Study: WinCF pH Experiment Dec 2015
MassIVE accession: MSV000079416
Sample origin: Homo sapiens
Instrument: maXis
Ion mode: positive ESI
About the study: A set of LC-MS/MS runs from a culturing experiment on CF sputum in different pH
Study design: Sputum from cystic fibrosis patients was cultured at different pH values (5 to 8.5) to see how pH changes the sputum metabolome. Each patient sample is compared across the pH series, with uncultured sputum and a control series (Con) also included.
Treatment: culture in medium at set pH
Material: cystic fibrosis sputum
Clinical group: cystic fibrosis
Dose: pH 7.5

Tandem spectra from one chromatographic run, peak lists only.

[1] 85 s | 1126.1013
pk 146.056 0.11
pk 164.077 0.10
pk 188.069 0.74
pk 189.072 0.09
pk 205.096 1.00
pk 206.090 0.12
pk 207.099 0.11
pk 406.852 0.10
pk 570.038 0.08
pk 1123.807 0.11

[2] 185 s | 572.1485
pk 112.052 0.20
pk 136.061 0.18
pk 152.056 1.00
pk 153.056 0.11
pk 161.056 0.10
pk 190.087 0.08
pk 216.084 0.14
pk 229.116 0.07
pk 332.080 0.09
pk 394.095 0.07

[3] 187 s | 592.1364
pk 112.051 0.85
pk 126.067 0.27
pk 136.060 1.00
pk 152.056 0.55
pk 153.056 0.11
pk 161.057 0.13
pk 192.076 0.12
pk 216.083 0.27
pk 233.084 0.11
pk 348.061 0.11

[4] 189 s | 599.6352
pk 112.050 0.86
pk 113.053 0.22
pk 126.068 0.13
pk 136.060 0.92
pk 145.051 0.11
pk 152.055 1.00
pk 153.056 0.13
pk 216.085 0.40
pk 305.053 0.17
pk 492.076 0.19

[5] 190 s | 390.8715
pk 110.071 0.33
pk 112.050 1.00
pk 127.085 0.34
pk 129.101 0.47
pk 136.061 0.80
pk 149.021 0.55
pk 167.090 0.31
pk 189.098 0.47
pk 206.102 0.33
pk 308.127 0.50

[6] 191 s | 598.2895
pk 112.051 0.37
pk 136.062 1.00
pk 152.056 0.45
pk 161.058 0.13
pk 216.088 0.15
pk 232.080 0.15
pk 428.205 0.20
pk 513.232 0.37
pk 513.739 0.13
pk 514.229 0.13

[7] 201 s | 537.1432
pk 120.082 0.14
pk 205.015 0.90
pk 206.018 0.32
pk 223.026 1.00
pk 224.032 0.18
pk 241.036 0.51
pk 259.046 0.14
pk 355.106 0.13
pk 371.078 0.89
pk 372.082 0.23

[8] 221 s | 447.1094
pk 131.017 0.42
pk 132.993 0.16
pk 151.005 0.20
pk 175.005 1.00
pk 193.016 0.64
pk 194.020 0.28
pk 211.025 0.72
pk 229.037 0.66
pk 311.057 0.49
pk 329.068 0.50

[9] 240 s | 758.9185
pk 187.107 1.00
pk 188.109 0.17
pk 220.037 0.20
pk 282.109 0.14
pk 288.155 0.39
pk 362.138 0.14
pk 401.239 0.16
pk 513.271 0.16
pk 552.224 0.18
pk 584.024 0.14

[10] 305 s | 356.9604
pk 105.034 0.65
pk 120.020 0.32
pk 121.030 0.18
pk 166.075 0.23
pk 168.994 1.00
pk 170.989 0.27
pk 187.963 0.13
pk 195.079 0.45
pk 196.080 0.17
pk 290.121 0.14

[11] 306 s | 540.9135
pk 153.001 0.32
pk 210.066 0.26
pk 352.946 1.00
pk 354.943 0.97
pk 355.949 0.24
pk 379.029 0.81
pk 380.032 0.25
pk 381.030 0.80
pk 538.921 0.21
pk 540.911 0.41

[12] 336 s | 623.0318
pk 129.099 0.14
pk 149.131 0.14
pk 282.268 0.18
pk 301.141 0.16
pk 319.226 0.15
pk 469.833 0.17
pk 477.987 0.27
pk 540.007 0.54
pk 541.040 0.16
pk 623.032 1.00

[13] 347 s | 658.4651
pk 132.107 0.08
pk 164.924 0.08
pk 165.122 0.07
pk 167.147 0.08
pk 193.161 0.07
pk 226.252 0.08
pk 244.262 1.00
pk 245.261 0.22
pk 337.107 0.11
pk 338.123 0.07

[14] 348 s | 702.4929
pk 184.072 1.00
pk 286.150 0.12
pk 287.203 0.13
pk 288.287 0.60
pk 289.290 0.36
pk 303.227 0.28
pk 321.235 0.11
pk 337.257 0.11
pk 503.200 0.12
pk 578.254 0.11

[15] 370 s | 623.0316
pk 133.089 0.19
pk 226.970 0.19
pk 307.217 0.34
pk 337.104 0.76
pk 422.792 0.17
pk 455.072 0.22
pk 540.004 0.32
pk 541.007 0.18
pk 607.023 0.17
pk 623.032 1.00

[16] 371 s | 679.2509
pk 124.081 0.07
pk 217.183 0.05
pk 337.103 0.91
pk 338.111 0.13
pk 339.105 0.06
pk 363.171 0.06
pk 365.135 1.00
pk 366.139 0.25
pk 367.144 0.10
pk 437.192 0.07

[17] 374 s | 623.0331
pk 213.234 0.14
pk 285.280 0.14
pk 300.293 0.18
pk 324.712 0.18
pk 339.286 0.19
pk 351.966 0.14
pk 365.144 0.16
pk 540.001 0.55
pk 558.020 0.15
pk 623.032 1.00

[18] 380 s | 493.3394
pk 76.055 0.13
pk 104.107 0.30
pk 184.072 1.00
pk 185.077 0.18
pk 235.168 0.09
pk 240.151 0.09
pk 338.302 0.58
pk 339.308 0.16
pk 383.148 0.09
pk 437.199 0.11

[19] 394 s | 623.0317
pk 119.081 0.24
pk 251.079 0.23
pk 283.017 0.31
pk 321.257 0.23
pk 341.305 0.23
pk 365.131 0.26
pk 432.204 0.25
pk 477.995 0.24
pk 540.003 0.69
pk 623.033 1.00

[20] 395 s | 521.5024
pk 106.050 0.09
pk 155.011 0.24
pk 184.071 0.42
pk 260.050 0.09
pk 265.250 0.13
pk 339.289 1.00
pk 340.293 0.14
pk 352.285 0.18
pk 419.259 0.16
pk 506.287 0.08

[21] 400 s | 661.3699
pk 131.035 0.08
pk 263.133 0.08
pk 319.225 0.16
pk 320.223 0.08
pk 364.282 0.10
pk 365.135 1.00
pk 366.136 0.25
pk 367.145 0.10
pk 520.504 0.13
pk 576.100 0.08

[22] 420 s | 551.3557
pk 179.072 0.11
pk 184.073 0.49
pk 228.192 0.22
pk 244.110 0.11
pk 270.316 0.30
pk 301.145 0.13
pk 367.316 0.21
pk 368.315 0.11
pk 478.323 0.16
pk 551.355 1.00

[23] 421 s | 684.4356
pk 184.073 0.29
pk 210.113 0.30
pk 336.221 0.28
pk 337.210 0.29
pk 357.225 0.47
pk 376.135 0.32
pk 401.238 0.30
pk 406.223 0.29
pk 407.229 0.33
pk 684.435 1.00

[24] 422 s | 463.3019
pk 176.998 0.05
pk 241.026 0.07
pk 270.119 0.06
pk 292.181 0.06
pk 294.315 0.12
pk 327.285 0.06
pk 354.761 0.06
pk 374.187 0.06
pk 403.280 0.06
pk 463.302 1.00

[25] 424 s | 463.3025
pk 111.041 0.02
pk 130.093 0.03
pk 132.098 0.03
pk 171.061 0.04
pk 186.082 0.03
pk 272.148 0.03
pk 294.315 0.14
pk 312.319 0.05
pk 337.159 0.09
pk 463.301 1.00

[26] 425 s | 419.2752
pk 129.090 0.11
pk 130.093 0.18
pk 171.064 0.06
pk 184.071 0.10
pk 293.135 0.13
pk 319.217 0.06
pk 321.208 0.10
pk 353.195 0.08
pk 371.213 0.10
pk 419.276 1.00

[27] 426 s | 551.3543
pk 90.067 0.08
pk 176.134 0.08
pk 184.072 0.14
pk 290.121 0.08
pk 321.239 0.10
pk 367.321 0.09
pk 379.178 0.13
pk 478.323 0.09
pk 478.349 0.09
pk 551.354 1.00

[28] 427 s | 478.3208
pk 99.044 0.04
pk 184.071 0.07
pk 210.093 0.06
pk 265.135 0.04
pk 310.314 0.06
pk 341.302 0.14
pk 394.201 0.05
pk 475.295 0.04
pk 475.353 0.04
pk 478.320 1.00

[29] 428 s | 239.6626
pk 91.052 0.47
pk 97.991 0.50
pk 109.067 0.69
pk 157.098 0.53
pk 165.110 0.58
pk 173.132 0.88
pk 181.082 0.56
pk 203.110 0.79
pk 204.123 0.49
pk 218.133 1.00

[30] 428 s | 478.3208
pk 153.128 0.09
pk 210.090 0.20
pk 269.107 0.08
pk 310.321 0.07
pk 341.299 0.32
pk 357.176 0.08
pk 421.296 0.09
pk 476.253 0.10
pk 476.371 0.08
pk 478.320 1.00

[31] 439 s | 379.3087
pk 112.117 0.08
pk 181.091 0.12
pk 182.081 0.11
pk 191.036 0.12
pk 271.168 0.09
pk 297.060 0.13
pk 361.325 0.08
pk 373.227 0.08
pk 377.130 0.11
pk 379.310 1.00

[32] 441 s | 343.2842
pk 120.088 0.24
pk 173.100 0.19
pk 184.074 0.32
pk 240.266 0.45
pk 264.264 0.18
pk 282.277 0.73
pk 286.309 1.00
pk 287.306 0.24
pk 327.229 0.30
pk 341.261 0.38

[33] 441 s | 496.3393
pk 118.088 0.14
pk 177.114 0.17
pk 184.078 0.17
pk 229.074 0.15
pk 254.290 0.15
pk 274.162 0.15
pk 324.319 0.26
pk 325.138 0.14
pk 355.315 1.00
pk 356.324 0.19

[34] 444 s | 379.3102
pk 109.101 0.17
pk 161.129 0.09
pk 195.090 0.17
pk 205.050 0.10
pk 306.167 0.10
pk 337.203 0.09
pk 343.208 0.09
pk 343.241 0.11
pk 377.343 0.12
pk 379.309 1.00

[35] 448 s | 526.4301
pk 127.146 0.16
pk 133.085 1.00
pk 166.069 0.16
pk 177.111 0.24
pk 184.070 0.57
pk 221.134 0.25
pk 287.318 0.27
pk 297.235 0.16
pk 321.325 0.16
pk 337.210 0.22

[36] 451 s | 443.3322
pk 129.138 0.11
pk 158.158 0.07
pk 163.119 0.07
pk 171.094 0.06
pk 173.095 0.07
pk 185.150 0.09
pk 264.263 0.06
pk 397.017 0.06
pk 402.250 0.06
pk 443.334 1.00

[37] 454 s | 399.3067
pk 133.098 0.16
pk 184.069 0.24
pk 198.968 0.13
pk 311.291 0.18
pk 319.195 0.32
pk 331.208 0.15
pk 337.204 0.24
pk 339.218 0.22
pk 340.226 0.18
pk 399.308 1.00

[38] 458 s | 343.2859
pk 105.033 0.13
pk 164.082 0.11
pk 184.072 0.07
pk 201.050 0.07
pk 210.016 0.08
pk 264.268 0.12
pk 282.277 1.00
pk 283.281 0.16
pk 286.310 0.37
pk 300.293 0.15

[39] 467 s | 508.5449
pk 153.133 0.13
pk 179.149 0.11
pk 192.953 0.10
pk 199.101 0.11
pk 227.213 0.11
pk 228.189 0.11
pk 256.268 0.18
pk 338.287 0.12
pk 362.757 0.10
pk 508.543 1.00

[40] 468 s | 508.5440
pk 108.039 0.12
pk 109.104 0.11
pk 133.103 0.17
pk 155.010 0.11
pk 184.071 0.16
pk 256.270 0.11
pk 282.286 0.12
pk 369.334 0.16
pk 449.323 0.12
pk 508.543 1.00

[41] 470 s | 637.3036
pk 184.071 0.23
pk 337.027 0.15
pk 353.267 0.16
pk 393.087 0.27
pk 495.414 0.18
pk 525.180 0.29
pk 526.219 0.13
pk 581.242 1.00
pk 582.245 0.25
pk 637.307 0.36

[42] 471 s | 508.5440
pk 120.081 0.09
pk 147.028 0.10
pk 153.165 0.09
pk 155.014 0.09
pk 172.115 0.09
pk 186.071 0.12
pk 319.183 0.09
pk 345.174 0.09
pk 369.342 0.15
pk 508.543 1.00

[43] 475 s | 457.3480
pk 115.079 0.15
pk 152.907 0.15
pk 154.089 0.15
pk 168.081 0.13
pk 189.031 0.18
pk 253.115 0.15
pk 287.325 0.14
pk 382.361 0.20
pk 438.338 0.15
pk 457.348 1.00

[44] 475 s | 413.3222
pk 111.079 0.13
pk 175.149 0.14
pk 184.072 0.17
pk 185.148 0.16
pk 237.114 0.14
pk 254.283 0.22
pk 298.268 0.28
pk 337.207 0.17
pk 339.217 0.15
pk 413.321 1.00

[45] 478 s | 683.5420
pk 144.076 0.06
pk 184.072 0.08
pk 202.847 0.06
pk 238.960 0.07
pk 265.292 0.07
pk 351.247 0.13
pk 353.263 1.00
pk 354.267 0.15
pk 357.229 0.06
pk 479.321 0.07

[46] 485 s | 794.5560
pk 184.073 1.00
pk 185.074 0.21
pk 186.070 0.17
pk 508.548 0.19
pk 509.544 0.17
pk 511.401 0.16
pk 535.426 0.23
pk 617.514 0.22
pk 651.540 0.17
pk 653.550 0.22

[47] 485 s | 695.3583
pk 184.071 1.00
pk 185.077 0.16
pk 337.228 0.20
pk 413.156 0.16
pk 478.327 0.26
pk 550.523 0.19
pk 551.501 0.22
pk 552.513 0.17
pk 582.242 0.15
pk 639.324 0.14

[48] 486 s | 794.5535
pk 184.072 1.00
pk 185.074 0.24
pk 221.170 0.15
pk 441.294 0.18
pk 495.399 0.36
pk 496.403 0.15
pk 636.528 0.18
pk 651.537 0.16
pk 652.536 0.19
pk 653.547 0.24

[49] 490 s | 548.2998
pk 112.068 0.07
pk 119.086 1.00
pk 120.090 0.15
pk 133.065 0.16
pk 135.080 0.08
pk 235.144 0.10
pk 263.124 0.27
pk 367.209 0.07
pk 374.260 0.06
pk 478.316 0.07

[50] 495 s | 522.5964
pk 134.031 0.11
pk 260.114 0.10
pk 262.186 0.10
pk 264.263 0.23
pk 321.243 0.11
pk 340.287 0.10
pk 360.328 0.10
pk 371.756 0.11
pk 493.473 0.11
pk 522.596 1.00

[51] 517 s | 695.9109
pk 138.054 0.62
pk 168.063 0.62
pk 184.071 0.39
pk 186.075 0.36
pk 204.084 1.00
pk 339.280 0.30
pk 366.138 0.35
pk 367.140 0.36
pk 536.508 0.47
pk 693.555 0.30

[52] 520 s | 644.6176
pk 258.282 0.08
pk 264.268 0.11
pk 268.302 0.08
pk 282.277 0.09
pk 284.292 0.13
pk 286.307 1.00
pk 287.308 0.16
pk 349.268 0.11
pk 365.133 0.15
pk 381.304 0.09

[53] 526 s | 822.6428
pk 168.138 0.14
pk 184.071 1.00
pk 185.071 0.23
pk 204.081 0.29
pk 337.173 0.14
pk 342.307 0.13
pk 366.135 0.15
pk 492.308 0.14
pk 548.410 0.15
pk 822.645 0.42

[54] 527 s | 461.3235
pk 136.089 0.09
pk 139.095 0.08
pk 176.073 0.08
pk 217.148 0.08
pk 264.202 0.09
pk 282.283 0.08
pk 292.177 0.08
pk 323.163 0.11
pk 403.304 0.09
pk 461.322 1.00

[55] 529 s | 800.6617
pk 184.071 1.00
pk 185.074 0.14
pk 247.237 0.13
pk 264.265 0.56
pk 590.582 0.16
pk 602.590 0.58
pk 603.588 0.18
pk 604.590 0.16
pk 620.596 0.35
pk 621.601 0.20

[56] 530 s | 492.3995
pk 105.073 0.10
pk 121.099 0.10
pk 155.011 0.14
pk 162.097 0.11
pk 184.072 0.10
pk 254.258 0.16
pk 267.163 0.11
pk 374.318 0.10
pk 396.371 0.11
pk 492.399 1.00

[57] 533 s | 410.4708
pk 95.085 0.12
pk 106.071 0.14
pk 111.077 0.12
pk 112.117 0.14
pk 125.068 0.15
pk 139.076 0.14
pk 214.249 0.24
pk 224.199 0.15
pk 226.946 0.12
pk 410.470 1.00

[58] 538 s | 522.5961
pk 155.011 0.07
pk 222.121 0.06
pk 225.111 0.06
pk 254.254 0.06
pk 270.314 0.08
pk 282.310 0.11
pk 504.491 0.08
pk 520.396 0.08
pk 520.482 0.07
pk 522.597 1.00

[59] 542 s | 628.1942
pk 223.062 0.90
pk 258.277 0.35
pk 281.052 0.30
pk 299.060 0.62
pk 355.069 1.00
pk 356.064 0.32
pk 357.066 0.28
pk 359.031 0.33
pk 371.101 0.26
pk 429.084 0.57

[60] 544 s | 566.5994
pk 111.119 0.12
pk 123.115 0.11
pk 209.083 0.12
pk 238.134 0.12
pk 241.227 0.12
pk 348.319 0.11
pk 381.218 0.13
pk 425.398 1.00
pk 426.407 0.39
pk 450.420 0.12

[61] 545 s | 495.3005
pk 125.071 0.13
pk 148.120 0.08
pk 250.148 0.09
pk 254.240 0.11
pk 272.268 0.09
pk 282.276 0.09
pk 492.405 0.21
pk 492.498 0.10
pk 493.403 0.49
pk 495.298 1.00

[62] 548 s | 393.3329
pk 131.083 0.12
pk 149.022 1.00
pk 151.028 0.12
pk 153.062 0.12
pk 179.117 0.12
pk 181.121 0.13
pk 189.118 0.12
pk 243.024 0.16
pk 259.112 0.13
pk 391.278 0.12

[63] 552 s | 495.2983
pk 133.103 0.19
pk 184.068 0.16
pk 213.022 0.16
pk 254.246 0.54
pk 254.271 0.17
pk 272.257 0.26
pk 433.323 0.16
pk 492.395 0.17
pk 492.489 0.17
pk 495.301 1.00

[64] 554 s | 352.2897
pk 121.103 0.05
pk 123.122 0.03
pk 125.000 0.13
pk 184.072 1.00
pk 185.076 0.06
pk 257.265 0.05
pk 264.266 0.74
pk 265.269 0.18
pk 312.325 0.04
pk 352.295 0.09

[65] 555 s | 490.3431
pk 138.098 0.10
pk 243.223 0.14
pk 266.280 0.10
pk 305.133 0.32
pk 361.192 1.00
pk 362.194 0.13
pk 417.249 0.45
pk 418.257 0.24
pk 432.394 0.10
pk 473.318 0.19

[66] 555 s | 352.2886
pk 95.088 0.04
pk 125.001 0.16
pk 135.118 0.04
pk 166.074 0.05
pk 184.072 1.00
pk 185.074 0.06
pk 186.076 0.05
pk 256.263 0.07
pk 264.266 0.57
pk 265.269 0.20

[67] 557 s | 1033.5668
pk 413.264 1.00
pk 414.267 0.31
pk 415.268 0.05
pk 417.327 0.04
pk 530.530 0.04
pk 622.313 0.04
pk 643.291 0.43
pk 644.296 0.24
pk 645.304 0.04
pk 646.298 0.05

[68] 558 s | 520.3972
pk 253.194 0.04
pk 254.246 1.00
pk 255.249 0.16
pk 267.155 0.08
pk 269.259 0.04
pk 282.275 0.06
pk 399.318 0.05
pk 471.378 0.05
pk 506.526 0.05
pk 520.399 0.33

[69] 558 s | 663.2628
pk 335.172 0.25
pk 519.446 0.35
pk 520.443 0.29
pk 522.488 0.28
pk 523.475 1.00
pk 524.469 0.35
pk 565.245 0.36
pk 621.308 0.69
pk 660.641 0.33
pk 661.653 0.24

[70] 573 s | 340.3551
pk 95.085 0.11
pk 110.099 0.10
pk 121.101 0.15
pk 127.104 0.12
pk 156.107 0.11
pk 184.073 0.12
pk 214.225 0.11
pk 264.268 0.19
pk 271.316 0.11
pk 340.356 1.00

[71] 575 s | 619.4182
pk 264.266 0.36
pk 335.249 0.29
pk 501.422 0.27
pk 509.540 0.29
pk 510.569 0.28
pk 559.396 0.25
pk 561.445 0.21
pk 617.511 0.59
pk 617.557 0.20
pk 619.419 1.00

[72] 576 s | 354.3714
pk 109.104 0.13
pk 124.998 0.32
pk 172.092 0.09
pk 184.071 1.00
pk 185.075 0.20
pk 256.259 0.11
pk 264.267 0.65
pk 265.270 0.33
pk 284.293 0.24
pk 354.372 0.12

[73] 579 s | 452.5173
pk 95.087 0.08
pk 109.104 0.07
pk 125.072 0.07
pk 171.003 0.07
pk 171.100 0.08
pk 228.239 0.07
pk 242.277 0.07
pk 256.183 0.07
pk 384.287 0.08
pk 452.518 1.00

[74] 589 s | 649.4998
pk 252.268 0.20
pk 264.267 1.00
pk 265.270 0.12
pk 282.277 0.25
pk 587.437 0.11
pk 589.474 0.08
pk 590.491 0.08
pk 646.631 0.08
pk 647.460 0.27
pk 649.502 0.39

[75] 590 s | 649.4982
pk 124.085 0.10
pk 252.268 0.28
pk 264.267 1.00
pk 265.270 0.18
pk 266.272 0.11
pk 282.277 0.42
pk 589.479 0.16
pk 630.626 0.10
pk 647.456 0.25
pk 649.499 0.62

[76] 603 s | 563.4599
pk 282.273 0.14
pk 296.297 0.13
pk 501.394 0.29
pk 501.430 0.20
pk 503.405 0.49
pk 503.436 0.36
pk 504.408 0.27
pk 504.451 0.20
pk 561.417 0.61
pk 563.462 1.00

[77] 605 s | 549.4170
pk 267.153 0.31
pk 270.276 0.25
pk 282.275 0.51
pk 283.313 0.25
pk 489.391 0.66
pk 492.545 1.00
pk 493.550 0.33
pk 508.550 0.51
pk 547.417 0.32
pk 549.413 0.36

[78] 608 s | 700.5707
pk 184.072 1.00
pk 184.104 0.03
pk 185.073 0.03
pk 264.268 0.30
pk 265.268 0.13
pk 466.535 0.03
pk 502.497 0.04
pk 503.497 0.05
pk 520.511 0.03
pk 521.503 0.04

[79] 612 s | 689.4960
pk 188.102 0.20
pk 466.537 0.25
pk 467.538 0.20
pk 549.484 0.20
pk 550.517 0.83
pk 629.497 0.26
pk 630.482 0.20
pk 686.580 0.20
pk 687.542 0.35
pk 689.500 1.00

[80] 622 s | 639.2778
pk 147.118 0.19
pk 213.163 0.19
pk 215.144 0.19
pk 264.266 0.21
pk 271.206 0.34
pk 279.113 1.00
pk 335.181 0.48
pk 336.174 0.19
pk 471.080 0.17
pk 496.448 0.18

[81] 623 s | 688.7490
pk 124.084 1.00
pk 127.142 0.45
pk 133.101 0.43
pk 153.168 0.46
pk 208.130 0.43
pk 329.086 0.49
pk 341.311 0.43
pk 547.471 0.97
pk 618.316 0.43
pk 685.562 0.47

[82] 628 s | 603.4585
pk 124.087 0.63
pk 264.262 0.29
pk 483.418 0.33
pk 541.426 0.16
pk 543.435 0.47
pk 544.444 0.18
pk 545.468 0.18
pk 559.365 0.15
pk 601.457 0.16
pk 603.455 1.00

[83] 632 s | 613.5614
pk 132.103 0.26
pk 165.117 0.16
pk 311.297 0.28
pk 325.321 0.27
pk 403.368 0.16
pk 480.514 0.49
pk 481.516 0.19
pk 557.466 0.40
pk 610.616 0.37
pk 613.563 1.00

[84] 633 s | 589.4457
pk 529.424 0.50
pk 530.436 0.31
pk 530.463 0.38
pk 531.432 0.30
pk 531.469 0.58
pk 532.431 0.54
pk 532.475 0.45
pk 586.484 0.63
pk 587.474 0.99
pk 589.451 1.00

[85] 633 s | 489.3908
pk 121.062 0.42
pk 157.088 0.37
pk 233.152 0.37
pk 236.157 0.43
pk 264.096 0.37
pk 407.427 0.37
pk 429.372 0.48
pk 449.381 0.50
pk 487.412 0.64
pk 489.394 1.00

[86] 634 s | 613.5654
pk 124.088 0.21
pk 185.173 0.14
pk 226.951 0.15
pk 308.291 0.19
pk 325.314 0.23
pk 332.297 0.14
pk 480.514 0.37
pk 481.518 0.20
pk 572.424 0.17
pk 613.564 1.00

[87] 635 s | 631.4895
pk 277.216 0.09
pk 313.263 0.09
pk 317.205 0.16
pk 323.292 0.08
pk 373.236 0.08
pk 628.567 0.09
pk 629.374 1.00
pk 629.476 0.29
pk 629.617 0.09
pk 631.492 0.26

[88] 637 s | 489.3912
pk 109.102 0.45
pk 254.251 0.72
pk 353.168 0.48
pk 443.391 0.52
pk 486.514 0.46
pk 486.554 0.48
pk 487.411 0.51
pk 487.454 0.63
pk 487.479 0.52
pk 489.391 1.00

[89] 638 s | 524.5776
pk 282.314 0.11
pk 322.344 0.25
pk 323.348 0.15
pk 337.364 0.09
pk 410.398 0.08
pk 481.434 0.18
pk 481.518 0.08
pk 506.568 0.10
pk 522.596 0.57
pk 524.579 1.00

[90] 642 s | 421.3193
pk 109.100 0.12
pk 125.086 0.13
pk 172.181 0.13
pk 225.147 0.13
pk 226.952 0.16
pk 286.187 0.13
pk 307.125 0.13
pk 331.333 0.15
pk 373.311 0.15
pk 421.320 1.00

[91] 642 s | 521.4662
pk 254.283 0.38
pk 256.262 0.47
pk 264.268 0.79
pk 265.279 0.49
pk 296.338 0.32
pk 479.421 0.66
pk 480.430 0.39
pk 480.515 0.61
pk 506.579 0.41
pk 521.470 1.00

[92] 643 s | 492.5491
pk 97.104 0.14
pk 151.074 0.11
pk 153.131 0.11
pk 240.269 0.10
pk 254.283 0.13
pk 270.315 0.18
pk 397.365 0.12
pk 422.395 0.20
pk 490.421 0.12
pk 492.548 1.00

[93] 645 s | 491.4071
pk 205.124 0.51
pk 254.246 0.80
pk 264.192 0.50
pk 429.368 0.62
pk 431.385 1.00
pk 443.339 0.59
pk 475.508 0.59
pk 489.303 0.55
pk 489.379 0.59
pk 491.411 0.58

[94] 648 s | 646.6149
pk 252.269 0.27
pk 262.254 0.28
pk 264.267 1.00
pk 265.272 0.34
pk 282.275 0.38
pk 576.497 0.22
pk 578.512 0.12
pk 587.536 0.13
pk 644.377 0.12
pk 644.591 0.12

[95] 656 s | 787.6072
pk 132.103 0.15
pk 163.152 0.15
pk 184.072 1.00
pk 185.078 0.15
pk 205.124 0.14
pk 436.426 0.14
pk 480.428 0.14
pk 494.560 0.20
pk 785.636 0.14
pk 787.606 0.44

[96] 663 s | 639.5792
pk 111.115 0.18
pk 162.997 0.12
pk 175.093 0.12
pk 347.153 0.11
pk 359.201 0.13
pk 592.345 0.32
pk 593.556 0.12
pk 636.599 0.19
pk 637.562 0.13
pk 639.577 1.00

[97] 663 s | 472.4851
pk 141.095 0.08
pk 148.987 0.09
pk 191.100 0.10
pk 216.197 0.08
pk 283.018 0.08
pk 286.315 0.09
pk 288.175 0.10
pk 302.177 0.08
pk 383.263 0.08
pk 472.485 1.00

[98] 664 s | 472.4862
pk 161.139 0.09
pk 197.071 0.10
pk 287.143 0.14
pk 309.135 0.10
pk 325.160 0.10
pk 373.184 0.10
pk 397.144 0.10
pk 413.249 0.09
pk 469.380 0.11
pk 472.486 1.00

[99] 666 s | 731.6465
pk 106.069 0.13
pk 184.073 1.00
pk 196.182 0.15
pk 291.302 0.14
pk 309.093 0.12
pk 494.560 0.27
pk 495.573 0.15
pk 671.541 0.18
pk 729.607 0.19
pk 731.645 0.26

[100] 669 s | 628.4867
pk 117.090 0.04
pk 193.011 0.04
pk 560.499 1.00
pk 560.575 0.05
pk 561.504 0.47
pk 562.512 0.10
pk 571.468 0.07
pk 625.556 0.06
pk 626.579 0.04
pk 626.659 0.04
